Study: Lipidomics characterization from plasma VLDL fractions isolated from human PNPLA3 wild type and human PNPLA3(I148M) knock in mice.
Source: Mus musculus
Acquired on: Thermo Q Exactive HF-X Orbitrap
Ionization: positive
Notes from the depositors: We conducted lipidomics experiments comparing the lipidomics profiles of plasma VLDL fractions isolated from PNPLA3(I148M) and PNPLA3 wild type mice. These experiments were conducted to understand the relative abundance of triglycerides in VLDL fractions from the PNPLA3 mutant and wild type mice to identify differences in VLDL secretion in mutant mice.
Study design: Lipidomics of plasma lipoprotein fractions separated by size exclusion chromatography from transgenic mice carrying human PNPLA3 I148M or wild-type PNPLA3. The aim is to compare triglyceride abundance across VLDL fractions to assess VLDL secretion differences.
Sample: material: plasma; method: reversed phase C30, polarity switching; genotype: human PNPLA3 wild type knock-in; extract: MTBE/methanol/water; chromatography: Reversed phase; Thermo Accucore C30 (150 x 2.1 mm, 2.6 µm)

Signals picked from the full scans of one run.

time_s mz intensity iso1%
1341 392.288 1.4e5 -
1342 913.940 2.0e5 -
1342 554.534 1.9e5 -
1342 1056.043 1.8e5 -
1342 732.725 1.6e5 -
1342 830.852 1.6e5 -
1342 341.157 1.5e5 -
1342 288.130 1.3e5 -
1343 340.332 1.9e5 -
1343 639.631 1.5e5 -
1344 876.759 1.9e5 -
1344 248.124 1.9e5 -
1344 1037.093 1.5e5 -
1344 984.988 1.4e5 -
1344 240.145 1.4e5 -
1344 810.791 3.9e5 46
1344 1068.078 2.5e5 -
1344 704.693 2.2e5 -
1344 761.756 2.0e5 -
1344 432.281 1.7e5 -
1344 420.332 1.4e5 -
1346 227.187 2.2e5 -
1346 286.238 2.1e5 -
1346 308.243 1.9e5 -
1347 867.777 2.0e5 -
1347 295.249 1.7e5 -
1347 262.050 1.6e5 -
1348 215.079 4.7e5 -
1348 677.663 2.5e5 -
1348 769.692 2.4e5 -
1348 1072.063 2.0e5 -
1348 270.142 1.6e5 -
1349 875.754 3.0e5 -
1349 914.855 2.2e5 -
1349 265.127 2.1e5 -
1349 659.603 2.1e5 -
1349 320.256 2.0e5 -
1349 240.171 1.8e5 -
1349 571.462 1.8e5 -
1349 267.157 1.8e5 -
1349 409.198 1.7e5 -
1349 281.160 1.6e5 -
1349 1013.019 1.6e5 -
1349 1128.122 1.6e5 -
1350 964.868 3.8e5 84
1350 549.482 2.4e5 -
1350 266.147 2.1e5 -
1350 941.970 2.0e5 -
1350 381.340 1.8e5 -
1350 453.325 1.7e5 -
1350 661.663 1.7e5 -
1350 224.911 1.6e5 -
1350 301.126 1.6e5 -
1351 674.701 2.7e5 -
1351 977.886 2.2e5 -
1351 279.144 2.0e5 -
1351 1044.030 2.0e5 -
1351 327.178 1.5e5 -
1351 325.162 1.4e5 -
1352 956.866 2.5e5 -
1352 778.784 2.3e5 -
1352 483.272 2.2e5 -
1352 806.815 1.9e5 -
1352 210.099 1.7e5 -
1353 766.719 2.6e5 -
1353 1012.016 2.2e5 -
1353 453.398 1.7e5 -
1353 313.996 1.7e5 -
1353 335.219 1.6e5 -
1353 813.854 2.7e5 -
1353 221.176 1.9e5 -
1353 262.050 1.8e5 -
1353 419.315 1.6e5 -
1353 261.066 1.6e5 -
1354 248.124 1.9e5 -
1354 301.162 1.7e5 -
1354 272.186 1.6e5 -
1354 268.140 1.6e5 -
1354 496.385 1.5e5 -
1355 212.176 1.6e5 -
1356 227.100 3.3e5 -
1356 770.691 3.0e5 -
1356 885.910 2.4e5 -
1356 221.101 1.9e5 -
1356 331.209 1.6e5 -
1357 443.183 3.2e5 -
1357 909.978 2.8e5 -
1357 551.241 2.7e5 -
1357 834.847 2.0e5 -
1357 263.081 1.8e5 -
1357 1041.050 1.6e5 -
1357 518.260 1.5e5 -
1358 773.787 3.7e5 -
1358 946.880 2.7e5 -
1358 432.238 2.2e5 -
1358 255.145 2.0e5 -
1358 210.085 1.8e5 -
1358 862.877 1.8e5 -
1358 802.821 1.5e5 -
1359 443.334 2.0e5 -
1359 981.030 1.8e5 -
1359 1069.080 1.7e5 -
1360 600.468 1.8e5 -
1361 791.690 2.5e5 -
1361 771.673 2.4e5 -
1361 309.130 2.4e5 -
1361 1096.108 2.4e5 -
1361 774.790 2.2e5 -
1361 661.663 1.9e5 -
1361 869.917 1.7e5 -
1361 325.162 1.6e5 -
1361 860.764 1.5e5 -
1362 281.122 4.3e5 -
1362 1040.047 3.1e5 62
1362 857.880 2.6e5 -
1362 942.885 2.3e5 -
1362 287.147 2.3e5 -
1362 730.660 2.2e5 -
1362 983.984 2.1e5 -
1362 740.702 2.1e5 -
1362 970.002 1.5e5 -
1362 278.160 1.4e5 -
1362 638.627 3.6e5 -
1363 1127.124 3.7e5 -
1363 1077.162 2.6e5 -
1363 564.537 2.2e5 -
1363 1100.093 2.1e5 -
1364 1072.062 2.8e5 -
1364 759.753 2.6e5 -
1364 313.996 2.2e5 -
1364 272.186 1.9e5 -
1364 310.112 1.7e5 -
1364 243.157 1.7e5 -
1365 338.217 4.0e5 -
1365 420.332 3.1e5 -
1365 272.970 3.1e5 -
1365 554.533 2.9e5 -
1365 421.352 2.8e5 -
1365 214.180 2.7e5 -
1365 255.218 2.3e5 -
1365 829.800 2.1e5 -
1365 841.885 2.1e5 -
1365 239.104 1.8e5 -
1365 215.139 1.8e5 -
1365 452.358 1.8e5 -
1366 288.253 5.3e5 -
1366 364.342 4.4e5 -
1366 964.911 4.0e5 -
1366 319.284 3.8e5 -
1366 658.652 3.7e5 -
1366 582.565 3.4e5 -
1366 203.139 3.4e5 -
1366 210.160 3.1e5 -
1366 686.656 3.1e5 -
1366 329.245 3.0e5 -
1366 689.694 3.0e5 -
1366 269.161 2.9e5 -
1366 371.315 2.9e5 -
1366 659.654 2.8e5 -
1366 371.102 2.5e5 -
1366 373.183 2.3e5 -
1366 211.169 2.2e5 -
1366 526.502 2.2e5 -
1366 730.763 2.1e5 -
1366 592.568 2.1e5 -
1366 469.393 1.9e5 -
1366 584.473 1.9e5 -
1366 302.233 1.8e5 -
1367 201.164 4.2e5 -
1367 224.912 3.8e5 -
1367 593.569 3.4e5 -
1367 649.631 3.4e5 -
1367 549.538 3.2e5 -
1367 455.377 3.2e5 -
1367 719.650 3.1e5 -
1367 610.596 3.1e5 -
1367 717.614 3.0e5 -
1367 705.694 2.8e5 -
1367 364.305 2.4e5 -
1367 384.347 2.4e5 -
1367 522.509 2.3e5 -
1368 1071.060 4.9e5 -
1368 261.242 4.8e5 -
1368 354.337 4.6e5 -
1368 565.537 4.4e5 -
1368 227.212 4.0e5 -
1368 313.288 3.8e5 -
1368 694.690 3.5e5 -
1368 329.005 3.4e5 -
1368 261.258 3.4e5 -
1368 481.444 3.4e5 -
1368 637.625 3.4e5 -
1368 408.332 2.8e5 -
1368 549.482 2.7e5 -
1368 279.158 2.7e5 -
1368 453.325 2.3e5 -
1368 700.637 2.1e5 -
1368 450.336 2.1e5 -
1368 447.346 2.0e5 -
1368 233.154 1.9e5 -
